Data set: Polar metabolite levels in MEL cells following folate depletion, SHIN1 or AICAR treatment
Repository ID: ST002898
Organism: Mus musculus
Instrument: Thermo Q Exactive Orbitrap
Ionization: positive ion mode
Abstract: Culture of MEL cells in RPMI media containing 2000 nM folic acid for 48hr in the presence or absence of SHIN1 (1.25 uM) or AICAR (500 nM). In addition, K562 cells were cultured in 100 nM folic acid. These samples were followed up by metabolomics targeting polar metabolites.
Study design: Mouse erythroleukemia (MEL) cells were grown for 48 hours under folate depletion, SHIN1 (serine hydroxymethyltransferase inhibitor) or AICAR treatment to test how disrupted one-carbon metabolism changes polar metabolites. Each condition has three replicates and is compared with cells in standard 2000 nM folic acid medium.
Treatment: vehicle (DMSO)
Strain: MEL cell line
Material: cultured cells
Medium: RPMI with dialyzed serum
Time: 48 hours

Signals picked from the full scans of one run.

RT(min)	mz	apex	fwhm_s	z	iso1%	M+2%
10.91	190.035	2.9e5	23	-	-	-
10.91	259.045	2.6e5	13	-	-	-
10.93	313.030	5.7e5	14	1	4	-
10.93	274.056	5.6e5	17	1	18	-
10.93	321.093	3.8e5	61	-	-	-
10.93	489.086	2.9e5	11	1	27	-
10.95	252.993	6.0e5	8	-	-	-
10.95	276.072	5.6e5	23	1	12	-
10.95	746.099	3.8e5	14	-	-	-
10.95	330.093	2.7e5	13	-	-	-
10.97	336.104	4.0e5	14	-	-	-
10.97	380.112	4.0e5	10	1	20	-
10.99	205.082	1.0e6	14	-	-	-
10.99	228.051	5.6e5	14	-	-	-
10.99	320.098	5.5e5	42	1	11	16
10.99	447.019	3.9e5	8	-	-	-
10.99	617.949	3.3e5	16	-	-	-
10.99	230.043	3.2e5	14	-	-	-
10.99	307.077	3.2e5	13	-	-	-
10.99	182.045	3.1e5	34	-	-	-
10.99	173.056	3.1e5	71	-	-	-
10.99	309.046	2.8e5	13	-	-	-
10.99	282.082	2.6e5	13	-	-	-
11.01	337.088	5.2e5	18	1	16	-
11.01	346.125	2.9e5	19	1	11	-
11.03	324.093	7.0e5	20	1	12	-
11.03	200.056	5.2e5	34	-	-	-
11.03	455.091	2.7e5	11	1	27	-
11.03	257.112	2.7e5	10	-	-	-
11.03	620.074	2.6e5	30	-	-	-
11.06	191.019	9.0e5	27	-	-	-
11.06	203.067	5.2e5	52	-	-	-
11.06	759.976	4.7e5	20	1	40	-
11.06	295.051	4.3e5	11	1	17	15
11.08	454.999	1.3e6	11	1	16	4
11.08	439.021	6.6e5	11	1	31	-
11.10	200.041	6.2e5	18	-	-	-
11.10	383.014	5.5e5	10	1	7	-
11.10	627.950	4.9e5	18	1	33	-
11.10	278.087	4.7e5	50	-	-	-
11.10	81.999	4.2e5	11	-	-	-
11.10	367.036	3.7e5	11	1	19	-
11.10	174.992	3.6e5	16	-	-	-
11.10	165.051	3.5e5	25	-	-	-
11.10	551.954	3.1e5	18	-	-	-
11.10	257.045	3.0e5	14	-	-	-
11.10	81.998	2.7e5	14	-	-	-
11.10	395.130	2.7e5	26	1	9	-
11.10	124.025	2.4e5	14	-	-	-
11.10	783.471	2.4e5	9	2	59	-
11.14	393.078	2.2e6	17	1	16	-
11.14	288.072	1.5e6	20	-	-	-
11.14	547.000	1.2e6	12	1	20	15
11.14	428.037	1.2e6	20	1	11	-
11.14	753.972	1.1e6	14	1	19	-
11.14	216.018	8.1e5	16	-	-	-
11.14	210.061	5.4e5	16	-	-	-
11.14	322.077	5.0e5	16	1	16	-
11.14	567.971	4.7e5	18	-	-	-
11.14	545.950	4.3e5	10	1	6	-
11.14	525.031	4.0e5	11	1	16	-
11.14	358.040	3.2e5	18	1	18	-
11.14	567.062	2.8e5	14	-	-	-
11.14	586.977	2.4e5	11	-	-	-
11.16	348.070	1.1e6	19	1	11	-
11.16	376.051	3.0e5	17	1	6	-
11.18	707.000	8.8e5	11	-	-	-
11.18	176.038	3.5e5	14	-	-	-
11.18	114.055	3.5e5	66	-	-	-
11.18	264.072	2.5e5	41	-	-	-
11.18	527.160	2.4e5	9	-	-	-
11.21	191.067	1.3e6	14	-	-	-
11.21	264.083	6.3e5	11	2	16	-
11.21	304.078	5.4e5	14	1	13	-
11.21	137.059	3.7e5	23	-	-	-
11.21	195.977	3.5e5	14	-	-	-
11.21	589.046	2.7e5	20	-	-	-
11.21	447.118	2.6e5	13	1	10	-
11.21	344.109	2.4e5	10	-	-	-
11.23	351.067	9.7e5	17	-	-	-
11.23	257.077	9.1e5	15	-	-	-
11.23	398.069	2.4e5	13	-	-	-
11.25	333.094	5.1e5	14	1	11	-
11.25	619.948	3.5e5	27	-	-	-
11.25	160.024	2.6e5	11	-	-	-
11.29	442.064	1.5e6	38	1	17	-
11.29	207.061	9.1e5	14	-	-	-
11.29	305.062	3.7e5	13	1	5	-
11.29	116.034	3.1e5	16	-	-	-
11.29	134.045	3.1e5	46	-	-	-
11.31	509.119	1.3e6	13	1	20	4
11.31	527.130	1.1e6	13	1	23	6
11.31	303.048	5.1e5	18	-	-	-
11.31	319.114	5.0e5	16	1	17	-
11.31	441.067	3.9e5	26	-	-	-
11.33	247.094	1.9e6	39	1	10	-
11.33	744.084	1.5e6	14	1	27	-
11.33	372.545	1.4e6	13	2	25	-
11.33	305.098	8.9e5	14	1	15	-
11.33	333.058	3.8e5	17	-	-	-
11.33	172.061	3.3e5	16	-	-	-
11.33	208.046	2.6e5	71	-	-	-
11.35	261.037	9.8e5	10	-	-	-
11.35	396.107	2.6e5	15	-	-	-
11.37	177.087	1.1e6	25	-	-	-
11.37	127.039	6.3e5	11	-	-	-
11.37	243.027	4.1e5	11	-	-	-
11.37	278.064	3.6e5	13	-	-	-
11.37	375.095	2.5e5	13	-	-	-
11.39	329.098	2.8e5	14	-	-	-
11.40	362.120	1.2e6	11	1	13	21
11.40	243.073	8.6e5	14	-	-	-
11.40	283.019	6.2e5	9	-	-	-
11.40	144.066	5.3e5	30	-	-	-
11.40	225.016	5.2e5	14	-	-	-
11.40	110.035	4.2e5	14	-	-	-
11.40	330.093	4.0e5	13	1	8	-
11.40	591.123	3.1e5	14	-	-	-
11.40	207.006	2.5e5	11	-	-	-
11.40	298.053	2.4e5	11	-	-	-
11.42	431.103	6.7e5	10	1	10	-
11.44	187.001	1.3e6	16	-	-	-
11.44	449.078	7.6e5	11	1	15	9
11.44	140.995	4.4e5	14	-	-	-
11.46	410.087	1.0e6	11	1	16	5
11.48	199.108	4.8e5	62	-	-	-
11.48	208.983	2.9e5	16	-	-	-
11.48	205.082	2.7e5	18	-	-	-
11.52	277.103	1.3e6	9	1	9	-
11.52	191.103	9.2e5	41	-	-	-
11.52	447.019	8.3e5	23	1	16	-
11.52	468.093	6.7e5	11	-	-	-
11.52	484.277	6.1e5	15	1	29	-
11.52	354.602	3.9e5	21	-	-	-
11.52	157.025	3.7e5	14	-	-	-
11.52	462.993	3.7e5	24	1	20	-
11.52	319.077	3.7e5	21	-	-	-
11.52	233.015	3.0e5	48	-	-	-
11.52	271.056	2.9e5	16	1	20	-
11.52	245.077	2.4e5	21	-	-	-
11.54	317.098	1.2e6	18	-	-	-
11.54	290.146	6.6e5	13	1	10	-
11.54	404.026	5.5e5	14	1	10	-
11.54	330.030	4.2e5	27	1	4	-
11.54	301.067	2.8e5	48	1	6	-
11.56	552.114	1.1e6	18	1	23	-
11.58	394.092	1.1e6	14	1	20	4
11.58	263.088	8.6e5	11	1	12	-
11.58	537.100	6.0e5	14	2	49	-
11.58	291.083	3.6e5	13	1	4	-
11.60	437.098	4.7e5	11	1	14	-
11.60	313.065	2.7e5	9	-	-	-
11.61	361.088	4.5e5	11	1	12	-
11.63	180.087	8.6e5	118	-	-	-
11.63	181.009	6.6e5	30	-	-	-
11.63	252.993	6.6e5	27	-	-	-
11.65	332.061	3.0e5	17	1	6	-
11.67	149.024	9.3e5	459	-	-	-
11.67	351.067	8.6e5	12	1	13	-
11.67	162.076	5.1e5	106	-	-	-
11.71	290.099	2.0e6	15	1	10	4
11.71	362.063	9.2e5	10	1	15	-
11.71	645.132	5.7e5	14	1	24	10
11.73	323.069	9.4e5	13	2	26	-
11.73	308.109	3.5e5	14	-	-	-
11.75	344.109	9.2e5	12	1	15	1
11.75	279.159	3.9e5	175	-	-	-
11.75	194.118	3.4e5	233	-	-	-
11.75	267.119	2.7e5	12	-	-	-
11.77	320.589	2.7e5	8	-	-	-
11.79	262.051	1.4e6	47	-	-	-
11.79	238.038	3.8e5	14	-	-	-
11.79	172.024	3.2e5	23	-	-	-
11.83	467.998	1.2e6	13	1	11	4
11.83	285.072	2.7e5	13	-	-	-
11.84	489.967	5.4e5	13	-	-	-
11.86	373.105	1.9e6	11	2	39	-
11.86	745.202	4.3e5	11	1	21	-
11.86	358.099	4.2e5	10	2	30	-
11.86	168.990	2.5e5	9	-	-	-
11.90	454.097	4.7e5	11	1	16	-
11.90	641.151	3.4e5	16	-	-	-
11.92	259.093	3.4e5	13	1	17	-
11.92	275.568	3.1e5	11	-	-	-
11.94	146.165	1.2e6	25	1	9	-
11.94	444.032	9.6e5	26	1	13	2
11.94	484.118	8.7e5	13	1	25	9
11.94	590.090	6.4e5	14	1	20	-
11.94	311.085	5.6e5	11	2	28	-
11.94	195.025	5.5e5	14	-	-	-
11.94	651.113	3.2e5	14	-	-	-
11.94	84.044	3.2e5	18	-	-	-
11.94	618.164	3.0e5	14	-	-	-
11.94	112.051	2.8e5	57	-	-	-
11.96	277.103	1.5e6	14	1	12	-
11.96	309.586	3.1e5	11	-	-	-
12.02	556.139	2.9e5	11	-	-	-
12.05	263.088	2.0e6	10	1	8	1
12.05	249.072	1.0e6	14	-	-	-
12.05	245.077	6.8e5	14	-	-	-
12.05	380.076	6.3e5	9	1	18	-
12.05	188.116	5.2e5	14	-	-	-
12.05	278.573	3.9e5	10	2	26	-
12.05	375.224	3.5e5	11	1	13	-
12.05	347.109	3.4e5	32	-	-	-
12.07	321.093	3.8e5	14	1	12	-
12.09	228.196	6.3e5	233	-	-	-
12.09	520.973	5.3e5	14	1	22	18
12.11	499.004	1.0e6	13	1	9	4
12.11	331.077	4.7e5	10	1	18	-
12.13	214.091	1.1e6	206	1	9	-
12.13	201.040	5.3e5	14	-	-	-
12.17	523.973	2.1e6	13	1	19	9
12.17	338.342	1.6e6	162	1	26	3
12.17	524.956	1.3e6	13	1	16	14
12.17	436.103	1.1e6	12	1	17	2
12.17	276.196	9.2e5	214	-	-	-
12.17	320.055	9.2e5	8	1	7	-
12.17	364.099	8.0e5	12	1	12	-
12.17	243.027	7.5e5	14	-	-	-
12.17	310.009	6.7e5	14	1	6	-
12.17	194.085	5.3e5	235	-	-	-
12.17	97.992	4.6e5	37	-	-	-
12.17	563.950	4.5e5	14	-	-	-
12.17	139.018	3.5e5	23	-	-	-
12.17	225.016	3.5e5	16	-	-	-
12.17	292.982	3.0e5	14	-	-	-
12.17	441.099	2.9e5	10	1	14	-
12.17	528.926	2.8e5	15	1	24	18
12.17	127.039	2.7e5	21	-	-	-
12.17	164.067	2.7e5	25	-	-	-
12.17	366.067	2.4e5	10	1	17	-
12.21	193.035	1.1e6	14	1	5	-
12.21	139.003	8.2e5	14	-	-	-
12.21	147.029	6.9e5	14	-	-	-
12.21	129.018	5.2e5	12	-	-	-
12.21	698.973	3.7e5	14	1	39	22
12.21	824.973	3.5e5	12	-	-	-
12.21	846.943	3.0e5	14	-	-	-
12.25	256.030	1.5e6	12	1	13	16
12.25	297.057	1.2e6	13	1	18	13
12.25	175.024	6.9e5	14	-	-	-
12.25	274.041	5.2e5	12	1	18	15
12.25	362.072	5.2e5	12	-	-	-
12.25	362.986	4.7e5	15	1	8	-
12.28	230.990	6.2e5	16	-	-	-
12.28	307.077	2.7e5	10	-	-	-
12.36	369.250	1.0e6	20	1	18	1
12.36	364.203	3.4e5	15	2	36	-
12.36	185.129	2.9e5	28	-	-	-
12.40	133.097	7.2e5	21	-	-	-
12.44	606.086	4.8e5	16	1	21	-
12.44	353.004	2.9e5	16	1	12	-
12.44	115.087	2.9e5	21	-	-	-
12.46	527.943	3.2e5	15	1	29	15
12.48	301.067	5.0e5	13	1	17	-
12.48	522.989	4.4e5	13	1	19	-
12.48	378.058	4.1e5	13	1	10	-
12.48	189.135	4.1e5	19	-	-	-
12.48	546.989	4.1e5	13	1	25	13
12.52	202.647	8.5e5	19	2	18	-
12.57	357.250	1.1e6	24	1	18	-
12.59	112.051	7.4e5	35	-	-	-
12.59	179.129	3.5e5	26	2	20	-
12.61	414.065	4.4e5	14	1	17	-
12.63	161.129	2.2e6	16	1	7	-
12.63	392.083	1.7e6	15	1	14	-
12.63	144.102	6.6e5	19	1	7	-
12.71	234.077	1.0e6	87	-	-	-
12.71	255.098	7.3e5	42	-	-	-
12.71	156.077	5.6e5	39	-	-	-
12.75	172.108	2.5e5	48	-	-	-
12.79	354.060	3.1e5	12	1	10	-
12.83	146.165	2.2e6	27	-	-	-
12.83	129.139	2.5e5	26	-	-	-
12.87	328.058	9.1e5	12	1	11	5
12.87	243.158	4.1e5	23	-	-	-
12.91	177.033	3.4e5	16	-	-	-
12.91	298.097	3.1e5	5	-	-	-
12.91	165.088	3.0e5	32	-	-	-
12.94	200.103	2.5e5	47	-	-	-
12.94	390.959	2.4e5	31	-	-	-
12.98	177.087	7.4e5	25	-	-	-
13.07	598.069	2.7e5	16	1	24	-
13.10	250.038	1.8e6	9	1	9	4
13.10	405.010	2.9e5	13	1	9	-
13.13	545.982	2.7e5	10	-	-	-
13.15	586.995	4.7e5	13	1	24	16
13.15	289.140	3.9e5	27	1	15	-
13.17	563.978	1.9e6	15	1	21	15
13.17	545.966	1.1e6	13	1	27	19
13.17	562.995	3.3e5	15	-	-	-
13.17	561.945	2.7e5	15	-	-	-
13.19	152.057	4.6e5	16	-	-	-
13.22	258.110	1.3e6	5	1	9	-
13.22	334.077	3.4e5	11	1	14	-
13.29	477.064	3.2e5	12	1	19	-
13.39	147.113	1.2e6	18	1	6	-
13.39	130.087	5.2e5	19	1	6	-
13.44	216.632	6.5e5	22	-	-	-
13.44	90.095	5.4e5	16	-	-	-
13.44	154.124	5.0e5	18	-	-	-
13.44	135.088	3.5e5	16	-	-	-
13.49	612.767	2.8e5	22	-	-	-
13.52	714.393	2.7e5	28	-	-	-
13.57	659.671	3.6e5	44	-	-	-
13.62	659.748	5.0e5	30	-	-	-
13.67	779.793	3.3e5	15	-	-	-
13.67	175.126	2.5e5	6	-	-	-
13.69	127.098	9.7e5	6	-	-	-
13.69	175.127	8.6e5	12	-	-	-
13.69	659.826	5.1e5	34	-	-	-
13.69	144.982	2.5e5	81	-	-	-
13.69	779.337	2.4e5	30	-	-	-
13.71	714.644	1.3e6	34	-	-	-
13.71	175.110	9.3e5	19	-	-	-
13.71	714.476	5.5e5	49	3	169	-
13.71	70.065	3.9e5	9	-	-	-
13.74	714.894	6.5e5	40	-	-	-
13.74	779.610	6.2e5	10	-	-	-
13.74	660.056	3.9e5	7	-	-	-
13.74	779.884	2.9e5	9	-	-	-
13.76	659.980	3.9e5	15	-	-	-
13.79	659.594	3.1e5	24	-	-	-
13.81	175.127	1.2e6	6	-	-	-
13.81	714.727	9.7e5	40	-	-	-
13.81	714.978	6.8e5	16	-	-	-
13.81	659.903	6.7e5	10	-	-	-
13.81	779.702	6.1e5	25	-	-	-
13.81	779.519	5.6e5	26	-	-	-
13.81	779.428	5.0e5	31	-	-	-
13.81	145.109	4.6e5	7	-	-	-
13.81	215.223	3.8e5	34	-	-	-
13.81	612.766	3.4e5	7	-	-	-
13.81	779.336	3.2e5	7	-	-	-
13.81	779.792	2.7e5	7	-	-	-
13.84	175.111	1.5e6	21	-	-	-
13.84	175.113	1.3e6	7	-	-	-
13.84	116.071	1.3e6	28	1	9	-
13.84	129.139	8.4e5	22	-	-	-
13.84	175.130	4.7e5	7	-	-	-
13.84	612.695	3.0e5	10	-	-	-
13.84	175.137	2.4e5	6	-	-	-
13.86	112.087	1.7e6	19	-	-	-
13.86	714.560	1.2e6	41	-	-	-
13.86	70.065	9.0e5	6	-	-	-
13.86	129.114	8.0e5	9	-	-	-
13.86	173.104	5.5e5	18	-	-	-
13.86	245.113	3.5e5	28	-	-	-
13.86	157.109	3.3e5	10	-	-	-
13.89	158.093	1.7e6	26	-	-	-
13.89	386.207	1.7e6	18	1	15	1
13.89	349.231	1.5e6	10	1	10	-
13.89	219.083	7.0e5	22	-	-	-
13.89	371.213	6.7e5	13	1	19	-
13.89	203.223	5.5e5	25	-	-	-
13.89	219.109	4.2e5	18	-	-	-
13.91	184.124	1.4e6	25	-	-	-
13.91	184.130	4.4e5	25	-	-	-
13.91	659.748	3.7e5	4	-	-	-
13.91	359.239	3.3e5	10	-	-	-
13.91	238.115	2.5e5	16	-	-	-
13.91	393.195	2.5e5	13	1	5	-
13.93	197.101	1.9e6	21	1	7	-
13.93	138.106	1.1e6	19	-	-	-
13.93	129.114	7.5e5	10	-	-	-
13.93	174.088	6.8e5	25	-	-	-
13.93	136.103	5.0e5	22	-	-	-
13.93	258.110	4.3e5	3	-	-	-
13.93	146.093	3.7e5	26	-	-	-
13.93	128.101	2.6e5	21	-	-	-
13.93	207.109	2.4e5	19	-	-	-
13.96	253.096	2.4e5	22	-	-	-
13.98	175.130	6.4e5	19	-	-	-
13.98	175.107	3.5e5	23	-	-	-
14.01	175.127	1.1e6	7	-	-	-
14.03	175.112	1.1e6	10	-	-	-
14.03	714.894	3.7e5	6	-	-	-
14.06	779.701	2.8e5	10	-	-	-
14.08	175.113	1.2e6	9	-	-	-
14.08	287.244	1.2e6	55	1	15	-
14.08	270.148	2.6e5	28	-	-	-
14.11	129.114	3.4e5	4	-	-	-
14.48	156.077	2.9e5	154	-	-	-
14.50	252.163	1.0e6	3	2	23	-
14.80	181.061	3.6e5	34	-	-	-
15.10	89.071	2.4e5	54	-	-	-
15.67	119.082	6.4e5	48	-	-	-
15.90	89.107	1.3e6	211	-	-	-
15.92	171.113	1.4e6	54	-	-	-
15.92	128.107	6.1e5	377	-	-	-
15.95	268.104	2.6e5	129	-	-	-
15.97	72.081	1.2e6	212	1	6	-
16.42	171.113	1.4e6	41	-	-	-
16.42	176.103	5.0e5	28	1	6	-
16.45	164.067	2.4e5	201	-	-	-
16.60	163.072	9.9e5	156	-	-	-
16.95	128.954	1.1e6	67	-	-	-
16.97	75.055	1.1e6	44	-	-	-
17.30	105.066	9.3e5	26	-	-	-
